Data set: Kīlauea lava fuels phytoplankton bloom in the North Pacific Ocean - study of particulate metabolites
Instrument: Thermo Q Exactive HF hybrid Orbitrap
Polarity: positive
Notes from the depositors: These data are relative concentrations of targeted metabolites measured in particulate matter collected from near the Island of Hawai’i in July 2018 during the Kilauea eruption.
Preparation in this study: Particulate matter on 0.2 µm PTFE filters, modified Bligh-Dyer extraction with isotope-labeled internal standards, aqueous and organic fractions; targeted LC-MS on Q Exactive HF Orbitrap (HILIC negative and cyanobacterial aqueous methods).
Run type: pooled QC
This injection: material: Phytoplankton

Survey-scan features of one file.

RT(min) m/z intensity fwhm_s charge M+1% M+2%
3.93 146.0601 8.4e4 4 - - -
3.93 152.1070 5.2e4 4 - - -
3.94 233.1860 4.1e5 3 1 12 -
3.94 210.1101 2.4e5 4 1 12 -
3.94 157.0859 6.9e4 2 - - -
3.94 152.0165 5.8e4 5 - - -
3.94 173.1173 4.4e4 10 - - -
3.95 111.0206 6.4e5 7 - - -
3.95 156.9907 2.6e5 160 - - -
3.95 111.9848 1.6e5 425 - - -
3.95 94.5459 1.3e5 2 - - -
3.95 111.5220 5.8e4 4 - - -
3.96 222.5728 4.9e4 4 - - -
3.96 292.0266 4.5e4 3 - - -
3.97 159.0062 6.1e4 259 - - -
3.98 227.1481 1.8e5 4 1 15 -
3.98 130.1592 6.5e4 8 - - -
3.99 94.5461 1.4e5 7 - - -
3.99 162.0550 5.6e4 4 - - -
4.02 185.1170 4.0e4 3 - - -
4.02 172.9961 3.9e4 5 - - -
4.04 418.2468 6.9e4 3 - - -
4.05 111.0206 6.6e5 5 - - -
4.05 156.9907 2.9e5 12 - - -
4.06 176.0135 3.2e5 350 - - -
4.06 212.1183 1.2e5 4 - - -
4.06 157.0859 6.4e4 3 - - -
4.07 169.9977 6.1e4 262 - - -
4.08 279.1704 9.0e4 3 - - -
4.08 222.5729 4.8e4 7 - - -
4.08 185.1171 4.2e4 4 - - -
4.08 392.2877 4.0e4 158 - - -
4.10 174.1489 5.6e4 3 - - -
4.11 124.0413 2.3e5 29 - - -
4.13 120.0238 7.4e5 5 - - -
4.13 260.1282 4.6e4 3 - - -
4.14 111.0206 7.0e5 7 - - -
4.14 481.2623 7.2e4 3 - - -
4.14 99.0141 6.3e4 7 - - -
4.15 459.2802 1.1e5 3 1 19 -
4.15 182.0670 6.7e4 3 - - -
4.15 504.3382 4.8e4 3 - - -
4.16 279.1704 9.0e4 3 - - -
4.17 123.0455 4.1e4 2 - - -
4.19 111.5379 3.9e4 8 - - -
4.21 111.0205 6.8e5 2 - - -
4.21 278.0271 3.0e5 15 - - -
4.21 189.0596 8.2e4 10 - - -
4.21 157.0858 6.4e4 4 - - -
4.21 118.1229 4.1e4 32 - - -
4.21 339.0687 3.1e5 22 - - -
4.21 188.5634 2.7e5 5 - - -
4.21 373.2447 6.8e4 3 - - -
4.21 214.1154 6.8e4 12 - - -
4.21 196.5497 6.5e4 6 - - -
4.21 181.0716 4.6e4 26 - - -
4.21 228.2322 4.1e4 13 - - -
4.22 149.0234 5.5e5 38 - - -
4.22 216.0961 1.6e5 10 - - -
4.22 490.2860 1.5e5 3 1 32 -
4.22 279.1592 1.3e5 20 1 20 -
4.22 167.5484 8.9e4 13 - - -
4.22 111.5222 7.3e4 16 - - -
4.22 380.0952 7.2e4 8 - - -
4.22 144.9964 5.6e4 2 - - -
4.22 292.8854 4.3e4 13 - - -
4.22 323.0911 4.3e4 5 - - -
4.22 274.0896 4.4e4 9 - - -
4.23 144.9685 7.8e4 3 - - -
4.23 349.2234 2.1e5 3 1 21 -
4.23 157.0858 6.7e4 2 - - -
4.23 180.5744 6.1e4 5 - - -
4.23 214.0643 5.3e4 9 - - -
4.23 186.1853 5.1e4 20 - - -
4.23 315.0954 4.7e4 25 - - -
4.24 156.9906 2.6e5 3 - - -
4.24 214.9008 4.1e4 4 - - -
4.24 277.0982 4.1e4 18 - - -
4.25 222.5743 6.8e4 5 - - -
4.25 111.5379 4.2e4 2 - - -
4.26 382.1496 1.9e5 2 - - -
4.26 252.0801 1.8e5 3 2 22 -
4.26 190.0582 4.2e4 19 - - -
4.26 171.9930 7.9e5 413 - - -
4.26 111.0206 6.3e5 3 - - -
4.26 405.1350 2.3e5 3 1 15 -
4.26 467.1058 7.5e4 2 - - -
4.26 104.0710 7.4e4 483 - - -
4.26 231.5669 6.2e4 2 - - -
4.26 157.0856 5.9e4 3 - - -
4.26 377.1456 5.1e4 2 - - -
4.26 382.1562 4.9e4 3 - - -
4.27 94.5460 1.6e5 16 - - -
4.27 111.5217 5.8e4 3 - - -
4.27 198.1853 4.2e4 14 - - -
4.27 209.0768 4.6e4 8 - - -
4.28 153.0547 7.9e4 6 - - -
4.28 101.0795 4.2e4 28 - - -
4.28 317.0911 4.0e4 13 - - -
4.28 157.0858 6.3e4 3 - - -
